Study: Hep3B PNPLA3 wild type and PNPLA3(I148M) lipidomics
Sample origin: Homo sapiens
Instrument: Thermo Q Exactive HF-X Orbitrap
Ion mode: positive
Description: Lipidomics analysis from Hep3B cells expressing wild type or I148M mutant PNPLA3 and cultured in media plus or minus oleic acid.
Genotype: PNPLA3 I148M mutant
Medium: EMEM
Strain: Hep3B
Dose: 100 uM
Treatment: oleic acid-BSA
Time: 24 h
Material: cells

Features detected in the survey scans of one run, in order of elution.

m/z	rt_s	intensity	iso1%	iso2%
540.4466	236	3.3e6	30	6
546.3524	239	4.4e6	29	6
496.4203	239	3.3e6	32	5
676.4542	239	3.3e6	41	-
352.2454	239	6.1e5	-	-
743.5599	242	1.0e6	49	11
339.2890	242	6.1e5	22	-
504.3058	242	6.0e5	35	-
738.6048	242	5.3e5	49	-
379.2814	243	3.6e6	24	4
452.3941	243	2.1e6	26	6
357.2994	243	5.1e5	-	-
550.3864	246	3.8e6	32	6
408.3680	248	1.5e6	32	-
391.3413	248	7.7e5	23	-
508.3397	250	6.5e5	34	-
364.3418	254	8.4e5	23	-
347.3153	254	5.1e5	19	-
533.2797	264	1.1e6	33	7
430.3638	271	1.7e6	25	4
228.1958	271	9.7e5	13	-
408.3082	271	8.6e5	20	-
226.1800	271	8.2e5	14	-
431.3842	271	7.5e5	25	-
508.3760	283	5.6e5	34	-
466.3289	288	5.1e5	27	-
628.1943	294	1.3e6	58	38
510.3915	294	6.1e5	30	-
538.3865	296	1.0e6	30	6
430.3637	300	1.0e6	28	-
228.1957	300	9.7e5	13	-
244.1906	300	5.8e5	14	-
747.6791	310	9.1e5	31	-
725.6873	311	6.6e5	-	-
745.6561	313	4.4e6	40	-
429.2101	316	6.8e5	25	-
284.2945	319	1.3e6	20	-
723.6005	329	4.9e6	49	13
739.5733	329	1.4e6	49	19
352.2455	329	5.9e5	22	-
288.9217	329	5.2e5	-	-
704.6321	329	9.2e5	23	-
747.6789	333	1.0e6	32	-
450.3572	338	1.7e6	35	8
436.3413	339	7.3e6	-	-
868.6454	341	5.0e5	93	-
464.3365	343	2.6e6	28	-
437.3448	343	2.1e6	-	-
490.3886	343	6.3e5	-	-
438.3186	345	5.6e5	-	-
819.5161	346	5.2e6	48	22
209.0806	346	3.6e6	12	-
279.1587	346	3.2e6	19	-
408.3104	346	7.8e5	30	-
251.1274	346	6.3e5	-	-
787.5683	346	6.2e5	51	-
520.4356	347	1.2e6	-	-
464.3731	347	9.1e5	-	-
422.3257	347	5.2e5	-	-
432.2407	347	5.0e5	-	-
435.3212	349	5.4e6	27	-
393.2976	355	1.1e6	21	-
578.4178	360	8.7e5	35	7
552.4021	362	9.5e5	30	-
897.6668	362	5.1e5	88	-
473.3175	368	5.4e5	27	-
759.6717	370	6.7e5	-	-
723.6005	371	6.7e6	48	14
683.6079	371	1.8e6	47	15
699.6031	371	1.6e6	-	-
747.6776	371	1.0e6	30	-
739.5735	371	9.4e5	53	-
718.6455	372	1.2e6	46	-
760.6917	372	5.4e5	61	18
483.4082	372	5.1e5	-	-
745.6561	373	7.3e6	41	-
274.2738	373	3.4e6	-	-
665.5974	373	2.1e6	45	-
926.6873	374	7.1e5	100	-
725.6872	375	1.8e6	46	10
700.6063	375	7.7e5	-	-
790.5882	375	7.5e5	-	-
623.8029	375	6.3e5	77	-
663.6394	375	5.0e5	49	13
367.3356	377	5.9e5	-	-
571.4606	380	8.9e5	-	-
401.3411	381	5.3e5	28	-
955.7086	383	5.5e5	100	-
643.1503	383	5.0e5	104	-
702.2138	384	1.8e6	60	46
729.2244	384	5.6e5	55	49
699.6031	390	1.7e6	-	-
721.5841	390	5.4e5	-	-
746.6625	391	3.3e6	-	-
482.4048	391	1.8e6	-	-
747.6775	391	1.2e6	30	-
740.5783	391	6.0e5	-	-
570.4572	393	2.6e6	-	-
984.7290	393	6.2e5	98	-
703.6277	394	5.5e6	29	-
